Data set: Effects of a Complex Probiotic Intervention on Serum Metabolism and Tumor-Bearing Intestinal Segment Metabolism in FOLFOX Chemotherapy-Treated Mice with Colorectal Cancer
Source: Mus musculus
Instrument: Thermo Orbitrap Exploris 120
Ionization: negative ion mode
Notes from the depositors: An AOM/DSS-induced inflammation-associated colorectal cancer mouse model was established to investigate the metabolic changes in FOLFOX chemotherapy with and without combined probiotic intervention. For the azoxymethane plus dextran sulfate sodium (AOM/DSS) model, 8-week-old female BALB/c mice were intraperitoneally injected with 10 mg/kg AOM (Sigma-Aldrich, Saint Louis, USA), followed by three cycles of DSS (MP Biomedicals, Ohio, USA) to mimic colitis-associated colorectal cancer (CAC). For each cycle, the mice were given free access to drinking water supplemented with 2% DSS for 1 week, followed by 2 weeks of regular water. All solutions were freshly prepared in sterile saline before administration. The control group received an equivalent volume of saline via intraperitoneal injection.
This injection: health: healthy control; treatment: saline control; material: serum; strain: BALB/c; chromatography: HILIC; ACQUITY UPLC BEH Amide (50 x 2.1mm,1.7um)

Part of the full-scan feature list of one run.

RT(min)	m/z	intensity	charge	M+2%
0.13	109.040	2.4e4	-	-
0.14	283.255	2.9e4	-	-
0.17	76.970	3.1e5	-	-
0.19	283.067	1.1e6	-	-
0.19	119.016	9.6e5	-	-
0.23	213.148	1.5e6	-	-
0.23	351.052	1.3e6	-	-
0.25	294.004	1.7e6	-	-
0.25	301.037	1.4e6	-	-
0.25	249.007	1.2e6	-	-
0.26	206.996	1.8e6	-	-
0.26	726.538	1.5e6	-	-
0.27	116.928	1.8e6	-	-
0.30	213.185	1.9e6	-	-
0.31	727.545	1.2e6	-	-
0.34	1086.803	1.9e6	1	-
0.34	431.300	1.8e6	-	-
0.34	1092.850	9.7e5	-	-
0.35	399.219	1.6e6	-	-
0.35	284.258	1.6e6	-	-
0.35	1113.825	1.1e6	-	-
0.36	625.444	1.8e6	-	-
0.36	627.459	1.7e6	-	-
0.36	599.442	1.4e6	-	-
0.36	215.001	7.2e5	-	-
0.37	653.452	2.0e6	-	-
0.37	645.426	1.5e6	-	-
0.37	219.174	6.6e5	-	-
0.38	623.440	8.4e5	-	-
0.40	507.441	2.0e6	-	-
0.40	393.265	1.3e6	-	-
0.40	179.988	9.9e5	-	-
0.42	775.544	1.9e6	-	-
0.42	209.153	1.1e6	-	-
0.42	73.029	9.8e5	-	-
0.42	98.170	9.3e5	-	-
0.42	881.514	6.4e5	-	-
0.42	861.541	6.0e5	-	-
0.43	477.393	2.0e6	1	-
0.43	265.179	1.9e6	-	-
0.43	531.439	1.9e6	1	-
0.43	499.377	1.5e6	1	-
0.43	263.164	1.4e6	-	-
0.43	315.195	1.3e6	-	-
0.43	505.424	1.2e6	-	-
0.43	309.205	1.2e6	-	-
0.43	239.126	1.2e6	-	-
0.43	857.511	1.1e6	-	-
0.43	579.438	7.6e5	-	-
0.43	479.408	6.7e5	-	-
0.43	915.557	5.2e5	-	-
0.44	279.159	2.0e6	-	-
0.44	555.439	1.8e6	1	-
0.44	447.346	1.6e6	-	-
0.44	475.377	1.4e6	1	-
0.44	449.362	1.4e6	1	-
0.44	445.330	1.4e6	-	-
0.44	819.549	1.3e6	-	-
0.44	549.392	6.9e5	-	-
0.45	443.173	1.4e6	1	-
0.45	871.687	1.3e6	-	-
0.45	155.001	1.1e6	-	-
0.45	419.315	1.0e6	-	-
0.45	365.267	5.2e5	-	-
0.45	421.331	4.9e5	-	-
0.45	792.530	4.8e5	-	-
0.45	793.540	4.7e5	-	-
0.45	843.658	3.2e5	-	-
0.46	769.543	5.8e5	-	-
0.46	415.147	2.4e5	-	-
0.47	725.554	1.9e6	-	-
0.47	213.148	1.7e6	-	-
0.47	987.639	1.7e6	1	-
0.47	959.608	1.7e6	1	-
0.47	297.133	1.6e6	-	-
0.47	160.842	1.5e6	-	-
0.47	174.055	1.4e6	-	-
0.47	180.826	1.2e6	-	-
0.47	184.822	1.1e6	-	-
0.47	711.538	1.1e6	1	-
0.47	180.841	1.1e6	-	-
0.47	271.976	1.0e6	-	-
0.47	529.424	1.0e6	-	-
0.47	178.843	1.0e6	-	-
0.47	393.163	9.9e5	-	-
0.47	142.916	9.0e5	-	-
0.47	242.048	8.9e5	-	-
0.47	158.844	8.5e5	-	-
0.47	198.798	8.5e5	-	-
0.47	395.161	7.9e5	-	-
0.47	783.479	7.7e5	-	-
0.47	961.621	7.4e5	1	-
0.47	695.507	6.9e5	-	-
0.47	737.555	6.7e5	-	-
0.47	709.523	6.5e5	-	-
0.47	233.931	6.5e5	-	-
0.47	140.918	6.4e5	-	-
0.47	1011.639	6.1e5	-	-
0.47	868.523	6.0e5	-	-
0.47	862.479	6.0e5	-	-
